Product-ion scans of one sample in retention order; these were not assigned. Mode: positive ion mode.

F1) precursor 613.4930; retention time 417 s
89.056   0.01
89.064   0.01
123.117   0.01
133.086   0.02
145.104   0.01
183.115   0.01
234.074   0.03
235.076   0.01
236.075   0.01
279.239   0.01
283.248   0.01
333.193   0.01
334.274   0.02
335.277   0.30
336.282   0.05
337.272   0.01
337.290   0.01
378.327   0.01
379.330   0.02
459.327   0.01
594.605   0.01
613.499   1.00

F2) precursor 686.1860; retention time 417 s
73.045   0.04
207.032   0.14
223.063   0.27
266.999   0.19
268.002   0.07
281.051   0.45
282.050   0.08
283.048   0.04
341.015   0.17
355.070   1.00
356.054   0.12
356.073   0.19
357.058   0.10
371.100   0.12
372.106   0.04
377.323   0.06
378.328   0.04
421.309   0.07
429.094   0.18
430.088   0.08
643.398   0.05
684.516   0.09

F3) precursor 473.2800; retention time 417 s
149.097   0.13
175.144   0.07
217.022   0.12
249.124   0.07
269.111   0.16
275.236   0.12
288.188   0.12
315.207   0.09
391.262   0.07
391.884   0.07
401.314   0.09
416.234   0.07
431.289   1.00
431.309   0.22
431.347   0.10
432.278   0.37
432.298   0.44
433.332   0.13
445.305   0.19
456.364   0.21
457.357   0.08
458.373   0.07

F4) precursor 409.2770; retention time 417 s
93.070   0.47
121.096   0.30
137.092   0.24
145.104   0.27
199.146   0.46
211.148   0.62
224.149   0.34
237.160   0.41
242.202   0.42
270.191   0.34
277.140   0.28
283.204   1.00
285.186   0.34
321.220   0.35
334.227   0.27
339.233   0.26
369.055   0.37
376.306   0.98
393.318   0.47
393.353   0.25
394.327   0.35
395.309   0.57

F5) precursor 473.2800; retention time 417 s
185.136   0.05
221.140   0.05
240.152   0.11
247.144   0.10
271.206   0.08
281.151   0.05
287.174   0.08
297.221   0.08
319.160   0.09
335.227   0.05
391.296   0.07
401.343   0.06
409.221   0.05
410.371   0.05
431.289   1.00
432.280   0.09
432.298   0.51
433.310   0.44
434.402   0.07
443.314   0.05
445.308   0.06
446.311   0.05

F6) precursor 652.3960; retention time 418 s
234.075   0.06
251.180   0.07
252.188   0.02
253.194   0.04
276.084   1.00
277.087   0.12
278.090   0.02
293.226   0.09
294.231   0.02
377.320   0.51
378.325   0.15
610.389   0.04
652.397   0.14

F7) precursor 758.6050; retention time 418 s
73.047   0.04
184.072   0.37
207.032   0.15
223.063   0.13
236.146   0.04
266.997   0.23
281.052   0.30
282.050   0.10
341.017   0.27
342.018   0.06
355.069   1.00
356.071   0.31
357.069   0.08
371.099   0.12
429.090   0.19
430.090   0.09
478.352   0.12
480.368   0.08
496.363   0.29
497.363   0.11
498.376   0.33
499.379   0.12

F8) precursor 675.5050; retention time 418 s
151.109   0.02
156.085   0.02
209.138   0.03
251.169   0.02
251.182   0.05
253.188   0.04
293.228   0.08
294.228   0.04
311.274   0.02
337.235   0.13
337.271   0.02
338.230   0.04
338.245   0.06
339.231   0.03
377.321   0.64
378.326   0.18
379.322   0.02
393.256   0.02
394.264   0.07
614.495   0.02
673.500   0.23
675.507   1.00

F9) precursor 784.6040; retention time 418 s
86.096   0.13
125.000   0.09
184.073   1.00
185.071   0.05
245.226   0.02
313.275   0.12
337.274   0.07
337.292   0.04
489.326   0.04
575.483   0.03
575.510   0.15
576.491   0.02
576.510   0.04
739.538   0.03

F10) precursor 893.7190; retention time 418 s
81.069   0.35
93.070   0.47
223.065   0.81
229.890   0.34
231.064   0.34
279.210   0.36
281.053   0.51
317.207   0.31
475.026   0.33
489.062   0.28
494.373   0.36
501.266   0.32
519.193   0.27
579.430   1.00
580.440   0.26
598.448   0.97
599.490   0.27
615.439   0.28
615.470   0.47
616.464   0.40
639.528   0.30
863.594   0.27

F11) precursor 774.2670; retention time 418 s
184.076   0.07
221.081   0.05
266.998   0.20
267.998   0.15
281.039   0.12
281.052   0.43
282.047   0.14
341.019   0.45
342.020   0.16
343.009   0.05
355.066   1.00
356.069   0.32
357.066   0.06
371.102   0.17
377.322   0.05
398.120   0.15
398.136   0.08
399.122   0.06
429.074   0.11
429.096   0.21
445.115   0.05
715.507   0.09

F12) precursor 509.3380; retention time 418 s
121.033   0.30
172.091   0.29
254.159   0.25
268.128   0.31
293.225   0.27
325.212   0.72
394.032   0.46
401.275   0.22
401.971   0.21
403.018   0.36
446.378   0.24
447.342   0.47
448.345   0.21
452.358   0.41
455.343   0.25
457.301   0.28
463.363   0.23
467.324   1.00
469.313   0.51
471.290   0.50
491.062   0.20
492.351   0.23

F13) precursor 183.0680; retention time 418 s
100.957   0.89
101.962   0.09
102.954   0.23
104.954   0.06
105.068   0.05
129.071   0.06
139.985   0.09
141.984   0.43
142.077   0.17
142.990   0.07
143.083   0.17
143.981   0.17
144.100   0.08
144.985   0.06
153.073   0.21
155.085   0.74
156.090   0.11
157.095   0.11
164.075   0.11
167.085   0.41
168.095   1.00
170.106   0.10

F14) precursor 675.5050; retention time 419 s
69.069   0.02
146.122   0.03
157.105   0.02
183.118   0.03
251.183   0.06
252.181   0.03
253.199   0.02
293.229   0.13
307.242   0.02
337.220   0.05
337.241   0.04
337.284   0.04
338.235   0.09
338.252   0.05
377.287   0.02
377.320   0.58
378.323   0.12
393.249   0.02
393.263   0.09
394.266   0.06
673.497   0.28
675.507   1.00

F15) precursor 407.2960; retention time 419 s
123.121   0.08
171.128   0.07
185.131   0.09
189.092   0.14
199.137   0.08
200.147   0.08
223.147   0.09
249.162   0.32
251.184   0.19
265.193   0.15
267.179   0.15
276.182   0.09
280.186   0.11
281.193   0.08
282.196   1.00
283.199   0.32
305.225   0.14
375.301   0.66
376.296   0.09
376.308   0.16
391.296   0.10
407.291   0.23

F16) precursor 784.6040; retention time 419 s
86.095   0.06
125.003   0.03
184.074   1.00
185.078   0.06
281.050   0.03
313.263   0.05
313.278   0.08
337.273   0.19
391.079   0.04
406.147   0.02
575.504   0.22
576.493   0.04
576.519   0.03
699.531   0.05
699.563   0.02
784.603   0.11

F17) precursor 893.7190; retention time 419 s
102.128   0.41
281.052   0.25
337.234   1.00
378.319   0.24
429.073   0.20
489.069   0.17
518.193   0.26
561.247   0.18
579.420   0.17
579.451   0.75
580.427   0.18
580.448   0.18
581.426   0.18
585.478   0.17
615.461   0.99
744.248   0.20
814.314   0.18
845.447   0.24
860.575   0.20

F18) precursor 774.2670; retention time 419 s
73.046   0.04
184.073   0.06
207.033   0.04
223.062   0.06
266.998   0.18
267.995   0.06
281.052   0.29
282.054   0.09
283.054   0.06
341.016   0.33
342.016   0.09
343.013   0.06
355.070   1.00
356.069   0.30
357.071   0.19
371.096   0.07
377.319   0.04
398.117   0.49
398.144   0.06
399.129   0.11
429.088   0.29
430.086   0.12

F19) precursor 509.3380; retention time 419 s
110.075   0.65
133.083   0.91
177.116   0.36
272.123   0.40
283.243   0.48
325.219   0.40
327.198   0.71
377.315   0.36
385.246   0.25
391.086   0.31
394.311   0.23
400.984   0.25
402.960   0.33
418.022   0.36
467.299   0.47
467.316   1.00
467.394   0.65
468.149   0.24
468.354   0.29
469.382   0.25
470.359   0.62
476.006   0.34

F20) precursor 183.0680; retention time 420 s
98.963   0.05
99.958   0.10
99.967   0.04
100.957   1.00
101.958   0.05
102.955   0.28
118.968   0.07
129.061   0.07
140.981   0.04
141.983   0.53
142.987   0.07
143.088   0.09
143.983   0.12
155.084   0.21
156.085   0.10
157.107   0.04
165.068   0.10
167.079   0.05
167.093   0.06
168.090   0.26
169.100   0.12
171.113   0.05

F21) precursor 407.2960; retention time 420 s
156.059   0.13
173.093   0.22
177.046   0.33
185.133   0.19
197.133   0.16
223.148   0.14
231.205   0.13
237.161   0.22
281.184   0.20
281.197   0.16
282.196   1.00
282.210   0.23
283.194   0.14
283.206   0.73
305.230   0.18
320.243   0.14
335.273   0.18
349.301   0.13
375.303   0.47
376.294   0.13
377.326   0.16
381.308   0.22

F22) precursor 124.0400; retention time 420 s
83.060   0.72
107.061   0.43
109.064   0.36
124.041   1.00

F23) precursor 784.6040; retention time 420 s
86.095   0.02
87.098   0.02
124.999   0.03
184.072   1.00
185.080   0.03
313.272   0.15
337.272   0.12
338.281   0.05
376.157   0.02
377.317   0.04
391.085   0.03
414.327   0.03
575.494   0.06
575.515   0.06
576.502   0.02
707.459   0.02
712.581   0.02
716.872   0.02

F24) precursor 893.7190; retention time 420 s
281.053   0.26
355.072   0.75
356.067   0.19
357.079   0.23
400.978   0.45
463.287   0.18
489.059   0.22
490.050   0.28
490.067   0.31
493.426   0.21
517.229   0.29
518.200   0.17
518.243   0.26
519.422   0.20
532.356   0.25
579.417   0.26
579.440   0.86
580.441   1.00
615.455   0.40
794.441   0.27
876.387   0.24
876.483   0.19

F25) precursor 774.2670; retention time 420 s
149.043   0.04
207.035   0.11
221.087   0.08
223.065   0.08
267.000   0.29
267.995   0.04
281.051   0.42
282.046   0.07
283.050   0.07
341.019   0.41
342.018   0.15
343.021   0.08
355.069   1.00
356.068   0.40
357.064   0.21
371.099   0.12
372.099   0.04
398.121   0.44
399.121   0.14
429.086   0.22
430.093   0.10
431.083   0.07

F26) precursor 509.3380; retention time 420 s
89.059   0.55
133.082   0.42
223.119   0.29
283.176   0.24
325.199   0.25
325.218   0.44
376.303   0.28
377.322   0.89
390.298   0.24
401.987   0.25
429.331   0.61
446.342   0.29
450.385   0.28
457.285   0.33
463.279   0.41
467.317   0.41
467.356   0.31
469.365   1.00
470.390   0.24
471.307   0.34
471.321   0.66
491.047   0.28

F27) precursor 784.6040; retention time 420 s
83.083   0.03
86.097   0.13
95.095   0.03
184.073   1.00
185.077   0.11
222.157   0.04
282.062   0.05
313.265   0.11
313.278   0.14
337.275   0.14
338.282   0.03
378.315   0.03
411.155   0.05
575.511   0.06
576.511   0.04
641.426   0.03
679.637   0.03
694.466   0.03
696.532   0.04
755.468   0.03
782.603   0.03
784.600   0.18

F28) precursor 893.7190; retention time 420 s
73.051   0.37
266.995   0.26
281.053   0.37
281.107   0.32
282.052   0.28
337.236   1.00
355.071   0.85
415.036   0.27
429.082   0.49
484.177   0.31
487.331   0.22
497.241   0.22
501.182   0.22
541.386   0.27
579.101   0.21
579.434   0.91
579.466   0.25
580.443   0.71
615.457   0.28
616.466   0.40
864.616   0.43
891.653   0.26

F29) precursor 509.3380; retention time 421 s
89.061   0.40
133.091   1.00
149.045   0.37
171.120   0.68
195.112   0.49
274.164   0.55
283.169   0.48
293.226   0.34
345.211   0.36
377.325   0.75
402.990   0.40
403.228   0.37
420.446   0.61
450.332   0.42
468.352   0.74
469.363   0.48
470.245   0.88
471.297   0.52
471.316   0.60
471.341   0.81
477.086   0.58
492.031   0.35

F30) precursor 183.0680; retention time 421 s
59.931   0.06
98.953   0.04
98.961   0.05
100.957   1.00
101.957   0.06
102.954   0.16
112.087   0.05
115.049   0.07
117.039   0.04
118.972   0.05
119.971   0.04
127.032   0.07
130.074   0.04
139.988   0.05
141.984   0.58
143.980   0.09
151.055   0.06
155.088   0.26
156.088   0.09
157.105   0.07
167.083   0.04
168.089   0.16

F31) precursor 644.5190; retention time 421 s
136.064   0.02
248.091   0.02
249.098   0.01
251.173   0.01
268.103   0.03
293.228   0.01
339.250   0.04
340.252   0.01
377.320   0.08
378.325   0.03
528.373   0.01
602.504   0.01
644.522   1.00

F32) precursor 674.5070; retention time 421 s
337.234   0.09
377.328   0.01
393.264   0.02
394.269   0.01
613.481   0.01
674.504   1.00

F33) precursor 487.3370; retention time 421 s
335.140   0.46
400.989   1.00
445.307   0.90
446.305   0.56
447.281   0.48

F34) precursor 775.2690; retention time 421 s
73.047   0.08
207.032   0.08
223.063   0.05
266.998   0.29
268.000   0.07
269.000   0.05
281.050   0.46
282.051   0.13
283.046   0.10
283.068   0.04
341.019   0.47
342.020   0.07
343.017   0.13
355.070   1.00
356.069   0.52
357.068   0.26
358.070   0.06
371.097   0.14
398.122   0.20
429.087   0.28
430.088   0.14
431.091   0.10

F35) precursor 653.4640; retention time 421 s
135.117   0.07
218.071   0.12
253.191   0.20
259.055   0.07
265.213   0.06
268.005   0.08
276.085   1.00
277.091   0.14
281.049   0.19
282.273   0.07
293.223   0.18
294.246   0.13
339.289   0.06
341.023   0.06
342.311   0.10
355.050   0.09
375.254   0.11
377.322   0.86
378.322   0.34
594.395   0.06
595.436   0.06
620.522   0.06

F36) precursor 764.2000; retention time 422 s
207.031   0.16
208.030   0.11
209.025   0.13
224.061   0.09
266.998   0.30
267.998   0.16
268.996   0.25
281.050   0.42
282.051   0.25
283.043   0.22
283.062   0.14
341.017   0.11
343.016   0.13
355.071   0.49
356.071   0.79
357.070   1.00
358.068   0.66
359.067   0.24
372.099   0.09
373.102   0.09
431.092   0.19
432.082   0.11

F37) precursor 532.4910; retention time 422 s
107.088   0.04
147.117   0.04
247.245   0.05
250.942   0.05
256.261   0.28
257.265   0.15
259.245   0.08
276.269   1.00
277.260   0.07
277.273   0.10
277.288   0.06
294.214   0.05
294.280   0.18
352.317   0.09
353.321   0.09
490.432   0.05
491.346   0.09
493.312   0.10
495.351   0.06
506.310   0.06
514.492   0.13
515.509   0.06

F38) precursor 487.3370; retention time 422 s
400.967   0.39
400.997   1.00
445.308   0.45
446.326   0.80
449.341   0.36

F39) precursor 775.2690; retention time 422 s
73.047   0.06
147.067   0.05
207.037   0.05
221.078   0.04
266.999   0.17
268.001   0.09
281.051   0.26
282.049   0.09
283.052   0.05
341.017   0.40
342.018   0.22
343.015   0.08
355.070   1.00
356.070   0.43
357.067   0.24
371.100   0.11
372.105   0.04
373.094   0.04
398.118   0.05
429.086   0.16
430.085   0.11
431.094   0.05

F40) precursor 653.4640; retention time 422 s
133.101   0.02
199.148   0.02
216.060   0.02
248.091   0.02
251.179   0.07
252.182   0.06
253.188   0.03
253.199   0.02
254.200   0.02
259.056   0.05
276.084   1.00
277.085   0.12
278.097   0.04
293.225   0.13
300.287   0.03
377.320   0.50
378.322   0.22
379.329   0.03
636.625   0.03
653.471   0.27

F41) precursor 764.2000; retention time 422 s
207.035   0.17
209.041   0.09
223.062   0.06
225.056   0.15
267.004   0.25
267.998   0.10
268.997   0.25
281.052   0.20
282.052   0.28
283.050   0.31
284.047   0.11
341.013   0.12
342.028   0.07
343.018   0.11
355.070   0.49
356.071   0.62
357.068   1.00
358.067   0.65
359.067   0.12
373.108   0.08
430.084   0.07
431.087   0.16

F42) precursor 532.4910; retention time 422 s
177.168   0.11
256.258   0.31
256.274   0.21
265.162   0.07
276.267   1.00
277.260   0.08
294.279   0.13
303.240   0.06
335.185   0.06
352.314   0.06
361.797   0.08
363.798   0.11
408.229   0.07
445.338   0.07
474.440   0.06
475.326   0.11
491.328   0.14
491.351   0.65
492.336   0.20
492.361   0.17
495.347   0.32
514.492   0.14

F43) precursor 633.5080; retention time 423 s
95.086   0.11
125.130   0.10
145.103   0.07
147.118   0.06
175.148   0.11
221.198   0.08
252.176   0.06
261.223   0.11
267.130   0.06
279.236   0.14
293.237   0.08
337.273   0.18
353.128   0.13
353.270   0.10
377.318   0.15
378.331   0.12
456.320   0.07
481.362   0.06
593.362   0.06
598.490   0.10
615.493   0.14
633.515   1.00

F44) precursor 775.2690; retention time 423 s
73.046   0.09
184.075   0.05
207.036   0.08
223.063   0.05
224.059   0.05
266.999   0.24
267.998   0.06
281.051   0.56
282.046   0.12
341.018   0.40
341.091   0.06
342.014   0.06
343.014   0.10
355.068   1.00
356.072   0.46
357.068   0.17
358.070   0.07
371.103   0.11
372.104   0.06
377.321   0.08
429.088   0.21
430.086   0.08

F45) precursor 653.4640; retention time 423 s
183.114   0.03
251.179   0.06
253.196   0.07
276.084   1.00
277.089   0.16
293.227   0.09
377.319   0.50
378.323   0.14
379.328   0.04
653.472   0.09

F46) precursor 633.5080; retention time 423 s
81.070   0.19
125.096   0.11
163.152   0.17
187.147   0.12
197.129   0.17
225.105   0.11
248.246   0.11
251.185   0.18
293.215   0.28
303.202   0.11
318.254   0.12
337.271   0.39
353.262   0.35
354.265   0.11
363.326   0.16
377.313   1.00
377.327   0.58
596.448   0.19
615.503   0.20
616.504   0.13
617.501   0.12
633.514   0.67

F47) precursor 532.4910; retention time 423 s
151.162   0.21
164.109   0.17
256.266   0.69
276.267   0.92
277.265   0.38
294.286   0.28
295.286   0.12
299.151   0.16
319.795   0.12
322.212   0.22
355.058   0.15
453.765   0.29
463.315   0.54
491.350   0.91
492.343   0.23
492.366   0.16
493.345   0.18
494.344   0.19
495.341   1.00
506.311   0.19
514.506   0.21
515.385   0.13

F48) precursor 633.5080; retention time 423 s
191.145   0.06
225.165   0.09
245.227   0.11
254.203   0.07
260.113   0.09
278.214   0.07
279.223   0.08
293.228   0.14
337.265   0.16
349.231   0.27
350.236   0.09
353.265   0.20
377.315   1.00
379.332   0.06
396.369   0.07
488.382   0.06
580.343   0.06
591.352   0.08
616.491   0.07
617.531   0.11
618.515   0.09
633.506   0.54

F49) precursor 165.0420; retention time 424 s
83.062   0.03
107.046   0.05
109.101   0.24
119.084   0.22
122.070   0.05
122.078   0.08
123.072   0.03
124.082   0.05
124.955   0.05
127.055   0.07
128.049   0.03
137.096   1.00
138.094   0.03
138.105   0.05
139.101   0.09
148.087   0.04

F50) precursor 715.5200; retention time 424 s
221.078   0.01
237.080   0.01
281.048   0.01
341.011   0.02
341.027   0.02
355.073   0.06
356.071   0.01
377.262   0.01
377.326   0.01
429.087   0.03
429.107   0.01
431.097   0.01
435.281   0.01
575.503   0.04
576.493   0.01
576.518   0.01
654.485   0.03
655.493   0.10
656.498   0.02
674.373   0.04
675.377   0.01
715.513   1.00

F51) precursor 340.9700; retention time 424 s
79.052   0.04
95.087   0.16
109.099   0.05
119.080   0.04
121.107   0.03
124.128   0.03
165.081   0.03
165.093   0.05
197.059   0.04
205.121   0.03
253.034   0.04
257.080   0.06
269.082   0.16
283.057   0.10
294.187   0.04
297.075   0.70
298.081   0.45
299.086   0.17
301.076   1.00
302.079   0.10
323.215   0.03
323.239   0.06

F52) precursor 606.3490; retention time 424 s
190.047   0.06
196.095   0.09
199.148   0.07
213.079   0.05
230.041   0.05
275.199   0.05
277.216   0.05
279.212   0.10
293.229   0.09
324.287   0.10
377.317   0.18
378.326   0.06
391.083   0.11
463.271   0.08
495.265   0.54
495.297   0.06
496.269   0.19
517.310   0.10
551.326   1.00
552.325   0.33
567.388   0.05
588.141   0.19

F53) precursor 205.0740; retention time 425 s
97.958   0.76
108.056   0.49
115.966   1.00
119.081   0.70
124.091   0.80
124.964   0.69
125.962   0.44
126.963   0.37
133.044   0.55
135.083   0.37
148.094   0.44
149.062   0.35
163.101   0.38
165.114   0.58
165.125   0.57
166.086   0.39
177.126   0.37
179.052   0.39
187.107   0.66
189.061   0.45
190.102   0.57
205.075   0.46

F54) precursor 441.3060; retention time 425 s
81.069   0.08
135.121   0.07
153.097   0.05
178.099   0.07
195.123   0.05
197.130   0.10
207.032   0.05
237.154   0.05
237.165   0.05
246.231   0.06
255.171   0.05
341.017   1.00
341.235   0.05
352.112   0.05
366.317   0.09
366.338   0.39
367.343   0.10
391.305   0.05
400.971   0.10
400.993   0.21
401.985   0.10
402.977   0.13

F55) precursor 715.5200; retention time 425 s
319.222   0.01
355.065   0.01
376.247   0.01
379.246   0.03
575.498   0.03
576.512   0.01
654.481   0.01
655.490   0.05
656.494   0.03
657.500   0.01
715.511   1.00

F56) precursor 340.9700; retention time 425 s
94.070   0.02
107.082   0.02
120.088   0.02
121.096   0.05
271.169   0.02
294.224   0.04
297.080   0.03
298.080   0.06
298.091   0.02
299.306   0.02
300.826   0.02
301.075   1.00
302.069   0.11
302.115   0.02
303.085   0.04
324.290   0.02

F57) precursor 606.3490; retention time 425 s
171.086   0.16
171.152   0.18
291.217   0.62
333.180   0.14
337.161   0.33
350.301   0.32
355.067   0.28
369.260   0.26
377.325   0.21
391.078   1.00
437.196   0.14
460.949   0.15
495.271   0.49
529.390   0.17
551.322   0.45
551.358   0.26
552.322   0.36
565.326   0.17
565.367   0.32
588.147   0.45
588.174   0.14
589.141   0.16

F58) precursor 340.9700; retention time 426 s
139.987   0.03
185.097   0.05
200.132   0.05
217.884   0.03
224.128   0.04
240.261   0.04
254.158   0.03
255.182   0.03
263.136   0.04
283.039   0.03
291.114   0.10
297.083   0.04
301.073   1.00
302.080   0.34
303.072   0.04
303.237   0.04
311.204   0.02
323.097   0.05
323.138   0.09
323.175   0.12
324.301   0.03
326.231   0.03

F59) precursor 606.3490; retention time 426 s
97.101   0.46
221.088   0.41
230.039   0.81
235.148   0.69
258.075   0.67
258.091   0.54
277.212   0.38
289.153   0.43
352.248   0.76
377.322   0.77
391.078   0.44
392.083   1.00
420.353   0.50
427.177   0.54
454.329   0.51
467.386   0.48
474.342   0.39
483.086   0.48
517.039   0.48
564.433   0.70
573.307   0.46
589.147   0.78

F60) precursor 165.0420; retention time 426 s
91.057   0.09
107.024   0.03
107.061   0.08
108.963   0.05
109.105   0.11
124.087   1.00
124.959   0.09
137.099   0.23
140.046   0.06
148.064   0.06
148.088   0.17
149.090   0.05
152.063   0.03
154.080   0.10

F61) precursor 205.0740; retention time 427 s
57.933   0.08
83.091   0.11
98.961   0.44
107.055   0.16
115.965   0.17
124.089   0.16
124.964   1.00
126.957   0.21
140.984   0.07
149.098   0.06
149.130   0.07
149.140   0.08
159.106   0.08
164.061   0.15
165.113   0.28
167.988   0.06
172.092   0.07
177.133   0.09
178.125   0.16
179.085   0.11
190.068   0.11
194.114   0.09

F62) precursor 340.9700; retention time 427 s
89.057   0.04
139.074   0.03
157.066   0.03
187.116   0.09
218.095   0.05
219.082   0.03
251.154   0.05
263.108   0.03
264.160   0.04
267.018   0.03
279.160   0.05
279.174   0.05
283.041   0.09
291.102   0.05
291.115   0.05
299.243   0.06
300.113   0.03
301.075   1.00
302.074   0.16
308.058   0.04
311.058   0.03
311.209   0.03

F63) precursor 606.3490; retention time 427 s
94.078   0.31
145.102   0.27
147.116   0.33
194.083   0.42
226.092   0.28
245.142   0.27
251.092   0.41
253.198   0.33
275.274   0.24
301.236   0.24
335.271   0.26
355.061   0.30
377.325   1.00
378.328   0.51
391.067   0.63
416.359   0.27
467.374   0.34
495.252   0.25
567.354   0.40
567.390   0.53
567.515   0.36
591.487   0.34

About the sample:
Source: Lecanicillium psalliotae
Mass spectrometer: Xevo TQ MS
Strain: H35
Medium: oats
Project: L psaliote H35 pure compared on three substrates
